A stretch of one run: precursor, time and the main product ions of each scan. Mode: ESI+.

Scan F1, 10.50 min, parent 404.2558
- > 60 %: 404.2559
- 25–60 %: 120.0748
- 5–25 %: 54.9024 98.0905 105.0688 109.0583 112.0568 115.0485 130.0637 171.0988 267.0762 267.2412 270.0943 274.2524 279.0921 283.1487 289.0833 294.9400 324.1479 341.2741 344.1794 347.1332 350.1624 350.2297 351.2029 352.1557 357.1332 358.1445 362.1824 368.1956 371.1399 372.1328 381.1471 387.1563 388.1476 402.2293

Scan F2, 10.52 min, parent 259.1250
- > 60 %: 259.1231
- 5–25 %: 154.0659
- ≤ 5 %: 91.0486 95.0465 103.0599 115.0534 117.0519 120.0680 121.0574 127.0614 128.0416 130.0649 152.0623 153.0582 155.0655 156.0626 158.1116 181.0923 182.0925 256.1023 257.1212

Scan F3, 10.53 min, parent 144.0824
- > 60 %: 113.0249
- 25–60 %: 89.0371 126.0351 128.0455
- 5–25 %: 112.0404

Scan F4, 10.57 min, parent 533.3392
- > 60 %: 316.1543 531.2720
- 25–60 %: 121.0193 298.1504 313.1432 320.1240 327.1958 353.2225 503.2806 530.3062
- 5–25 %: 117.0797 133.0838 183.1204 264.0640 265.1582 271.0944 273.1079 276.1060 301.1072 309.1383 312.1364 317.1621 318.2229 329.0876 341.1249 371.2385 372.1119 372.2997 396.0698 401.1645 403.2828 451.2094 459.0924 482.3052 491.2967 499.1638

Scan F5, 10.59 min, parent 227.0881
- > 60 %: 140.0479
- 5–25 %: 113.0354 114.0380 141.0524 152.0579 167.0539
- ≤ 5 %: 95.0412 115.0502 132.0601 153.0588 155.0623 166.0469 185.0695

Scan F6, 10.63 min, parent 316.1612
- > 60 %: 298.1538
- 25–60 %: 130.0624
- 5–25 %: 91.0492 104.0430 108.0723 120.0499 123.0507 128.0481 132.0427 133.0550 270.1499 271.1551 299.1504 300.1330
- ≤ 5 %: 95.0711 103.0533 105.0612 106.0609 107.0904 110.0640 112.1116 115.0725 117.0636 118.0725 146.0844 157.0649 278.2301 280.1393 281.1168 282.0479 288.1447 289.1810 290.1924 296.1336

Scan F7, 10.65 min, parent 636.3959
- > 60 %: 633.3167 634.3220
- 25–60 %: 266.0982 302.1712 340.1054 356.2405 371.2186 383.1437 388.2428 408.1144 447.1646 459.2916 489.1638 506.2278 569.2985 595.2021 618.2349 620.2737 621.1654
- 5–25 %: 101.0630 104.0690 108.0376 282.0980 319.1271 365.1355 389.0449 413.1784 430.3342 431.1698 437.3701 456.3161 461.2827 487.2145 515.2798 585.2511 592.3309

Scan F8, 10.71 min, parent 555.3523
- > 60 %: 552.2665 553.2932
- 25–60 %: 133.0880 147.0939 298.0487 396.3241 524.2291 540.2063
- 5–25 %: 97.0214 98.0840 122.0844 135.0703 168.1546 265.1680 272.0964 283.0807 284.1611 293.0584 297.0952 324.1765 327.1949 335.0985 340.0977 352.1448 353.2246 397.2354 436.1042 442.2575 466.3619 467.1184 499.1913 525.2410 537.5229 538.1974 539.2365 547.3471

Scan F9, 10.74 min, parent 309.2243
- > 60 %: 118.0653 307.1843
- 25–60 %: 103.0473 105.0653 106.0902 107.1027 111.0542 121.0587 123.0449 130.0596 139.0748 151.0760 231.0082 249.0881 264.1705 265.1228 274.0077 275.1460 275.9803 280.1767 282.1200 290.1792 291.0162 291.1507 292.0892 292.1868 293.0872 294.1498
- 5–25 %: 180.0772 250.1235 254.1076 257.1441 277.1452 289.0867 293.2508 301.2250

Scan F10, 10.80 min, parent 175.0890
- > 60 %: 103.0421 104.0425 106.0544 109.1015 117.0551 131.0636 146.0990
- 25–60 %: 91.0441 105.0745 107.1118 110.0571 111.0570 116.0614 118.0599 122.0518 130.0698 132.0748 147.0850
- 5–25 %: 93.0977 95.0456 119.1564 133.0730 145.0667

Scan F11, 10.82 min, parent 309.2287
- > 60 %: 307.1518
- 25–60 %: 103.0528 117.0897 133.0721 137.0553 148.0978 261.0759 266.1334 289.1165 291.1073
- 5–25 %: 105.0798 108.0669 109.0344 110.1027 125.0648 127.0726 130.0728 142.9786 143.0734 150.9556 155.0846 226.7558 251.0957 263.1428 267.1258 275.1684 277.0758 279.0684 279.1683 282.0815 282.2115 292.2115 293.1912 293.3120 296.0925 297.0062

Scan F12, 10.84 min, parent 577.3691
- > 60 %: 133.0900 575.3032
- 25–60 %: 260.1335 334.1112 353.2178 397.2395 428.2017 485.2952 535.7213 559.2884 574.2382 574.3730
- 5–25 %: 95.0639 105.0664 277.0396 279.1099 280.1199 282.1906 283.1437 298.1100 330.1217 333.0622 339.0204 343.0987 358.1342 363.0991 364.0672 369.1453 395.0629 416.1350 447.1641 473.8759 511.0986 534.2368 542.2337 543.2096

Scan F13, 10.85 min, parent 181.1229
- > 60 %: 91.0498 98.9803
- 25–60 %: 93.0850 94.0643 95.0621 99.0312 105.0650 109.0947 112.0389 124.1058 137.1315
- 5–25 %: 96.0417 115.0503 122.0641 140.0676

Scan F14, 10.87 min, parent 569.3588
- > 60 %: 569.3540
- 5–25 %: 410.2726 567.3256
- ≤ 5 %: 98.0800 117.0537 132.0931 275.1146 281.1725 283.1862 291.1955 295.1541 300.1282 320.2285 323.1892 349.1816 357.2250 362.3344 367.1493 383.0480 384.1573 392.2824 396.2789 404.1990 407.3195 411.2824 412.2552 424.2679 431.3343 435.1724 523.3397 525.3344 536.2274 548.2073 552.2366 552.3431 554.2565

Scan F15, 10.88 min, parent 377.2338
- > 60 %: 341.2097 359.2133
- 25–60 %: 97.0588 267.1727 323.1944 342.2087
- 5–25 %: 103.0569 105.0747 107.0706 108.0762 109.0636 117.0724 119.0857 121.0602 123.0771 129.0664 131.0826 143.0793 265.1521 268.1781 271.1725 281.1731 285.1847 295.1967 296.2083 297.2092 305.1852 311.1870 313.2070 324.2079 346.1364 348.1224 360.2014 361.2307 375.2313
- ≤ 5 %: 125.0940

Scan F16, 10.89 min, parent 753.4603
- > 60 %: 377.2295
- 5–25 %: 267.1735 341.2062 359.2175 378.2350
- ≤ 5 %: 97.0591 268.1856 379.2315 414.3302

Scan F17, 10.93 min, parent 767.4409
- > 60 %: 375.2141 377.2343
- 25–60 %: 373.1986 391.2128
- 5–25 %: 97.0576 267.1751 268.1830 285.1240 293.1801 304.0892 309.1718 311.1948 313.2088 327.1244 328.1169 330.2095 339.1982 341.2074 342.2218 345.1320 348.1059 357.2086 358.1357 359.2255 374.1989 376.2222 378.2366 390.1539 392.2235 393.2076 397.1956 414.3376 436.2037 475.1783 764.4550 765.3995

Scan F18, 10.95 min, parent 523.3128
- > 60 %: 521.3001 523.3150
- 5–25 %: 130.0427 300.1620 392.2280 394.2422 408.2578 410.2594 411.2680 436.2433 438.2436 488.2503 506.2527 521.4904
- ≤ 5 %: 135.0757 137.0502 156.1270 267.1019 271.0688 274.1613 291.0940 294.1355 326.1555 328.1095 334.2103 363.1743 375.1507 388.1364 393.2383 409.2530 464.1564 468.1754 489.2617 492.2872 505.1894 520.2991

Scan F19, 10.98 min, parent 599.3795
- > 60 %: 327.1252 345.1367
- 25–60 %: 597.2799
- 5–25 %: 130.0622 133.0954 253.1029 265.1428 267.1082 270.1513 271.0858 277.1258 285.1151 294.0947 299.0842 299.1355 300.1773 301.1477 302.1010 309.1415 316.1389 321.1617 328.1078 341.1909 346.1410 350.0472 353.2136 357.1903 375.2167 377.2261 408.2587 471.2777 531.2705 549.2894 580.2634 582.3630 596.3571

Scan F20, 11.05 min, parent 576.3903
- > 60 %: 576.3845
- 5–25 %: 299.1494 300.1382 380.3268 558.2414 574.3046
- ≤ 5 %: 102.0553 130.0007 141.0799 256.0446 285.1303 288.1016 303.0735 310.1176 323.1640 339.1674 340.0903 350.2092 352.1088 359.1590 385.1656 394.1155 398.0723 401.0670 458.2734 474.2424 497.1792 501.2305 532.2903 534.1370 542.2088 546.2011 556.3245 560.1987 562.2076 574.1557

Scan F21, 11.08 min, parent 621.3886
- > 60 %: 133.0867 353.2121 618.3486 619.3236
- 25–60 %: 99.0388 117.0857 129.0880 260.0461 262.1445 276.0874 279.1377 298.1052 309.1868 310.1899 322.1143 335.2232 338.1392 343.1411 376.7542 392.1504 394.2619 395.2613 397.2229 412.1469 412.3062 419.1920 431.1517 437.1707 441.2573 529.3036 589.1894 601.2189 604.2309 604.8557 607.2155 618.5974

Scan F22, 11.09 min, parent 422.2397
- > 60 %: 290.1957
- 5–25 %: 118.0658 136.0671 137.0634 148.0564 291.1965 292.2160 314.1285 375.1732 390.2409 420.2201
- ≤ 5 %: 105.0595 144.9572 161.0368 246.1803 283.1169 291.0441 320.1190 324.1230 331.2023 349.1805 363.1432 373.9743 379.6979 387.0943 389.1764 392.1082 393.1951 394.2353 404.1859 405.2366 406.2473 420.3520

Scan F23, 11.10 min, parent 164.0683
- > 60 %: 105.0668
- 5–25 %: 103.0487 106.0716 123.0028

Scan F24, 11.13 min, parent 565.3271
- > 60 %: 565.3268
- 5–25 %: 408.2513 409.2538 562.3928
- ≤ 5 %: 122.0930 270.0283 273.1037 293.1807 298.1097 305.1733 320.1896 325.1148 337.2241 361.1342 362.2338 371.2369 381.2404 385.0951 392.2287 393.2267 394.2333 395.2336 410.2572 431.1544 454.2526 477.2643 479.2884 480.2846 493.3113 519.3029 547.3094 549.3365 550.1759 559.4562 563.1511 563.3935

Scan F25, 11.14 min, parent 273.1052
- > 60 %: 273.1014
- 5–25 %: 255.0895 256.0981 271.0842
- ≤ 5 %: 103.0532 104.0492 106.0625 115.0514 116.0537 116.1133 117.0578 118.0655 119.0579 128.0560 129.0577 130.0623 141.0506 147.0871 243.0889 244.0922 245.1020 254.1040 257.1034

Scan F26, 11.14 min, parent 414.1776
- > 60 %: 412.3187
- 5–25 %: 98.0920 414.1791

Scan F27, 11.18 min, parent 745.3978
- > 60 %: 309.1839 373.2009
- 25–60 %: 281.1557 337.1802 355.1898 374.2027
- 5–25 %: 107.0817 109.1016 135.0796 267.1730 282.1591 291.1737 310.1869 338.1817 356.1923
- ≤ 5 %: 121.0790 147.0806 268.1765 311.1880

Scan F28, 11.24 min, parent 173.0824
- > 60 %: 105.0407 134.0148
- 25–60 %: 102.0388 103.0515 106.0327 121.0785 128.0426 129.0636
- 5–25 %: 106.1090 147.0039

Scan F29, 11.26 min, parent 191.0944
- > 60 %: 102.0433 105.0272 174.0341
- 25–60 %: 91.0552 103.0523 104.0431 120.0372
- 5–25 %: 86.8703 93.0407 93.9892 97.0086 106.0455 107.0365 109.1035 110.0529 113.0315 115.0848 116.0478 117.0896 118.0368 119.0535 120.8709 120.9424 122.0628 129.0554 130.0611 131.0609 172.0206 173.0295
- ≤ 5 %: 115.9591

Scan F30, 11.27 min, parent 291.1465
- > 60 %: 101.0562
- 5–25 %: 91.0495 105.0354 107.0831 126.0839 263.1545 271.1464 272.1376 275.0769
- ≤ 5 %: 106.0605 111.0410 115.0500 118.0501 130.0608 276.2224 277.1306 289.1224 289.1997

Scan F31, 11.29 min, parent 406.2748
- > 60 %: 406.2726
- 5–25 %: 120.0786 404.2630
- ≤ 5 %: 93.0501 94.0599 97.0646 98.0906 105.0726 107.0719 121.0928 122.0946 130.0607 134.0902 135.1059 136.0726 176.1149 195.1063 267.1695 270.0649 282.1151 287.1122 288.0758 290.1945 300.1123 307.1793 311.6730 320.1169 325.0951 344.1978 345.1251 353.1552 360.2095 361.1555 362.1432 388.2294 390.2675

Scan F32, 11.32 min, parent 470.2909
- > 60 %: 470.2877
- ≤ 5 %: 91.0414 105.0783 107.0841 108.0858 121.0687 122.0901 126.0848 148.1083 272.1678 274.1649 283.1678 292.2000 304.1819 320.2349 321.2380 338.2072 352.2239 364.2258 365.2234 378.2406 379.2486 380.2470 382.2324 383.2355 396.2426 410.2545 452.2832 453.2901 454.2565 468.2586

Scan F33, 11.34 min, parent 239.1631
- > 60 %: 115.0518 154.0634 182.0866
- 25–60 %: 129.0503 155.0688 181.0740
- 5–25 %: 91.0523 97.0592 102.0853 103.0709 104.0471 107.0645 111.0360 114.0378 116.0565 117.0543 119.0691 123.0785 127.0472 128.0620 130.0710 140.0592 141.0597 145.0618 147.1255 158.0896 165.0859 183.0900 185.0853 193.0819
- ≤ 5 %: 105.0295 143.0710 153.9182 162.1290 195.0908

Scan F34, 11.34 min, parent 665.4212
- > 60 %: 347.1003 373.1832 397.1627 663.2547
- 25–60 %: 107.0177 149.1070 265.1982 267.1298 282.1508 299.0725 318.9913 323.2217 328.1880 337.1922 344.1178 356.1008 362.1135 365.1415 372.1239 375.1543 377.1666 378.1066 403.2372 412.3256 422.1751 434.1163 475.1726 491.2474 513.1797 524.1414 528.0992 560.7498 570.3875 607.3245 633.2390 645.2597

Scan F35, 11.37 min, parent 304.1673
- > 60 %: 94.0591 113.0321 113.1055 120.0476 141.1039
- 25–60 %: 91.0468 96.0770 99.0444 101.0558 104.0495 105.0283 115.0643 118.0825 146.0532 169.1035 211.1129 285.1450 286.1651 288.1192 288.2441
- 5–25 %: 95.0773 98.0177 103.0444 107.0775 122.0671 131.0418 132.0573 143.0806 147.0900 150.0785 260.2340 262.1318 269.1914 281.0912 287.1963 289.2239

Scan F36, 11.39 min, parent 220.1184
- > 60 %: 115.0519
- 25–60 %: 143.0723
- 5–25 %: 91.0496 101.0613 102.0412 103.0556 104.0555 107.0439 109.0622 110.0545 116.0495 117.0569 118.0459 119.0461 120.0790 121.9413 128.0531 129.0526 130.0645 133.0691 139.9734 140.0512 142.0854 159.1267
- ≤ 5 %: 50.9946 116.8944 124.0154 145.0520 162.0879

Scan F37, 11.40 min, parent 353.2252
- > 60 %: 353.2211
- 5–25 %: 98.0558 107.0607 115.0414 118.0631 123.1126 129.0680 132.0318 133.0954 147.0916 165.0508 251.0797 263.1058 265.1566 267.0709 274.0651 278.0757 279.0734 281.1366 284.1264 297.1539 301.0927 305.1823 308.0854 310.1837 316.0420 317.1244 320.1356 321.1366 323.1035 334.1881 335.2141 336.2209 337.1920 344.2208 351.1511

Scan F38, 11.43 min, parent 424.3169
- > 60 %: 424.3142
- ≤ 5 %: 105.0656 106.0723 107.0773 109.0526 110.0535 114.0878 120.0787 124.1333 126.1253 136.0852 147.0962 165.0379 252.0775 264.0326 274.1099 280.1972 281.0495 282.1285 285.1231 286.1947 289.1258 309.1737 327.0154 341.1290 353.2676 357.2153 358.0750 359.2017 377.1642 381.2171 393.1210 405.2662 408.2753 409.2561 422.2259

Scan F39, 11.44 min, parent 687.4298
- > 60 %: 402.2569
- 25–60 %: 113.0585 285.0977 289.0779 290.0946 331.1280 349.2164 491.1631 668.3530 670.2994 685.3255
- 5–25 %: 107.0530 110.0526 120.0469 136.0601 175.1248 236.2258 247.1213 257.0001 267.1756 281.1077 296.1774 302.1235 316.1451 339.1974 340.1090 359.1242 373.1824 393.0624 410.2730 420.4308 424.2805 439.1447 553.1779 571.8740 582.2528

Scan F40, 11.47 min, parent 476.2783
- > 60 %: 476.2794
- 5–25 %: 458.2641 460.2570 474.2926
- ≤ 5 %: 95.0421 104.0543 109.0611 122.0541 127.0294 131.0979 138.0758 172.1027 254.0978 259.0942 271.1970 275.1024 289.1201 294.2074 300.1924 301.1755 319.1051 324.1025 339.1221 340.2146 352.2044 370.2020 394.2928 400.1614 411.1524 415.2650 423.1677 440.1382 442.2418 456.1560 456.2438 459.2771

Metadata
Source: Bacteria (unidentified marine isolate)
Instrument: micrOTOF-Q II
Study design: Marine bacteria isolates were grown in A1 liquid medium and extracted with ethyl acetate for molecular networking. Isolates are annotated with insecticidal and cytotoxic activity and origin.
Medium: A1 liquid medium
Material: bacterial culture extract
Insecticidal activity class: C
Method: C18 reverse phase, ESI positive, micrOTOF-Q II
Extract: ethyl acetate
Study: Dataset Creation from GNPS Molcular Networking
